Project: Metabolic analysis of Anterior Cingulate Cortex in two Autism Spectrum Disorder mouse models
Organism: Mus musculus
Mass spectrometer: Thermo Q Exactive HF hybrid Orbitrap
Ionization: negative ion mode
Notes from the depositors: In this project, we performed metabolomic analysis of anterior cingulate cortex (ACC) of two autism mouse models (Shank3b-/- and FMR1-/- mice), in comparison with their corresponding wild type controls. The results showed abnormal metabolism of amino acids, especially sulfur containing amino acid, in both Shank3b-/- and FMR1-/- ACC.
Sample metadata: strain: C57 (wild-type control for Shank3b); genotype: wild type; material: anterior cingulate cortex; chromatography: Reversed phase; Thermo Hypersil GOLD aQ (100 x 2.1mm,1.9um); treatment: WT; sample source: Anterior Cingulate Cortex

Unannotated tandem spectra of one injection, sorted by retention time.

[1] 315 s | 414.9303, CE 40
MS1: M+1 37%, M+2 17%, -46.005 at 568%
strong (>30%): 59.0142 129.8965 143.9720 332.7929 341.3479 402.0549

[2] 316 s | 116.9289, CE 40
strong (>30%): 99.9261 116.9289
weak (<5%): 100.9263

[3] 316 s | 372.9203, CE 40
strong (>30%): 59.0141
medium (5-30%): 56.8777 66.5709 69.3271 83.4512 99.8125 123.3517 184.7511 236.9719 279.4861

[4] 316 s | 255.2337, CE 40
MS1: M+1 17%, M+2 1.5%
strong (>30%): 255.2338
weak (<5%): 101.1328

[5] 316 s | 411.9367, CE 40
strong (>30%): 59.0140 235.9741
medium (5-30%): 69.8809 80.9606 234.9761

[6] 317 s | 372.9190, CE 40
strong (>30%): 59.0140
medium (5-30%): 132.9665 234.0535 236.9736 257.7504

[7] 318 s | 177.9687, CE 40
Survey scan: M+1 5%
strong (>30%): 59.0141
weak (<5%): 90.9238

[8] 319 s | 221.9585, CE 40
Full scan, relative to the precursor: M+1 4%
strong (>30%): 59.0140 177.9683
medium (5-30%): 68.5662 107.8326

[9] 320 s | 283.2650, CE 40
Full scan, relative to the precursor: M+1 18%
strong (>30%): 283.2650
weak (<5%): 70.8155

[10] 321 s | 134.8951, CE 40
strong (>30%): 134.8951
medium (5-30%): 99.9260
weak (<5%): 61.0066 123.0947 125.1212

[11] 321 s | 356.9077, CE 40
strong (>30%): 59.0139 75.9117 90.1207 94.8989 255.2135 302.2798

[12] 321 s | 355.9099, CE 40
strong (>30%): 59.0141 129.0949 173.1220 177.9689 182.8653

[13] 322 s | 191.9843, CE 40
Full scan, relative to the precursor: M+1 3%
strong (>30%): 59.0140
medium (5-30%): 107.9267

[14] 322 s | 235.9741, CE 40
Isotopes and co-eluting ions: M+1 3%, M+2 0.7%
strong (>30%): 59.0140
medium (5-30%): 191.9845
weak (<5%): 235.9739

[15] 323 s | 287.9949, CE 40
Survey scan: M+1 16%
strong (>30%): 59.0140
medium (5-30%): 50.5974 55.1873 55.3267 64.0166 86.1938 114.1722 132.4587 155.4317 202.6716 228.4314

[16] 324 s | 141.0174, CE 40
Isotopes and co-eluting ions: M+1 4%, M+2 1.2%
strong (>30%): 59.0140
medium (5-30%): 50.2383 52.5632 94.1582 95.1489 103.1990 108.3380

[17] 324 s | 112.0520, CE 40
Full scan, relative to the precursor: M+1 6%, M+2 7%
strong (>30%): 112.0520
weak (<5%): 77.7772

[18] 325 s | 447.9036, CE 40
strong (>30%): 101.1399 112.1006 185.0102 302.2828

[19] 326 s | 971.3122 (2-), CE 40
strong (>30%): 971.3079
medium (5-30%): 211.0516 370.1287 372.1756 412.4473 442.8368 529.9493 892.4677

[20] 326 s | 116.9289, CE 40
strong (>30%): 99.9261 116.9289
weak (<5%): 100.9263

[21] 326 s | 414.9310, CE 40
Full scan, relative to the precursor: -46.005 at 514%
strong (>30%): 59.0141 59.9841 61.0662 236.9710 248.9187

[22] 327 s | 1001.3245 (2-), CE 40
strong (>30%): 971.3070 971.8034

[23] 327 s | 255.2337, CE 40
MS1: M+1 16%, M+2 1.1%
strong (>30%): 255.2338
weak (<5%): 159.0301

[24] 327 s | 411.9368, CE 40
strong (>30%): 59.0141 235.9735 302.2767
medium (5-30%): 185.1973 191.9855 234.9750 302.3188

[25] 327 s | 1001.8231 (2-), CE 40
strong (>30%): 154.1495 235.8908 382.9525 432.3054 660.5161 971.3126 971.8087 1275.6353
medium (5-30%): 192.6185 196.6741

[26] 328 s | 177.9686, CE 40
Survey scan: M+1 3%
strong (>30%): 59.0140
weak (<5%): 90.9237 91.9215

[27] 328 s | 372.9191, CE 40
strong (>30%): 59.0140
medium (5-30%): 63.7301 73.2951 75.5718 100.6277 194.9628 233.3092

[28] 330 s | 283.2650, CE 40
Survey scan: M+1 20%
strong (>30%): 283.2650
weak (<5%): 283.1884 283.3031

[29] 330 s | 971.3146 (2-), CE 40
strong (>30%): 172.9650 555.5639 971.3094 1174.5499
medium (5-30%): 158.6734 269.3337 302.2918 440.3843 452.6911 1906.4709

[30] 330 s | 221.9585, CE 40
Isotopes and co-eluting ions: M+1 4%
strong (>30%): 59.0140 177.9691
medium (5-30%): 90.9235 149.9081

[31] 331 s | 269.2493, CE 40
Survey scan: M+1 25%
strong (>30%): 269.2495
medium (5-30%): 114.3225

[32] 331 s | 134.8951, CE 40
strong (>30%): 134.8951
medium (5-30%): 99.9262
weak (<5%): 58.1576 63.7781 72.2889 91.3747 116.3713

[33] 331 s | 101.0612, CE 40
strong (>30%): 101.0611
medium (5-30%): 57.0347

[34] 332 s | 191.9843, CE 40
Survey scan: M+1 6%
strong (>30%): 59.0140
medium (5-30%): 107.9266

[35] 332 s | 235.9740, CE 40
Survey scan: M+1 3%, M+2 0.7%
strong (>30%): 59.0140
medium (5-30%): 191.9845
weak (<5%): 235.9740

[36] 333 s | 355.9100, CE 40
strong (>30%): 59.0141 149.1304 173.8652 177.9693 196.2239

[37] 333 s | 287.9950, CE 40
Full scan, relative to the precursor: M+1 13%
strong (>30%): 59.0140
medium (5-30%): 181.0201 203.9723 227.9732

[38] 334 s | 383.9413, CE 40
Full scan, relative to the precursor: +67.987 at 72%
strong (>30%): 51.7093 59.0141 156.8518 213.3642 235.9726
medium (5-30%): 53.5191 66.7918 92.1592 195.4306

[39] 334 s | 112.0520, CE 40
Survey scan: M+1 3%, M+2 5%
strong (>30%): 112.0519
weak (<5%): 52.3053 53.9581 65.4645 65.8331 98.0743

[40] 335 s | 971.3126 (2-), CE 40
strong (>30%): 971.3148
medium (5-30%): 558.8491
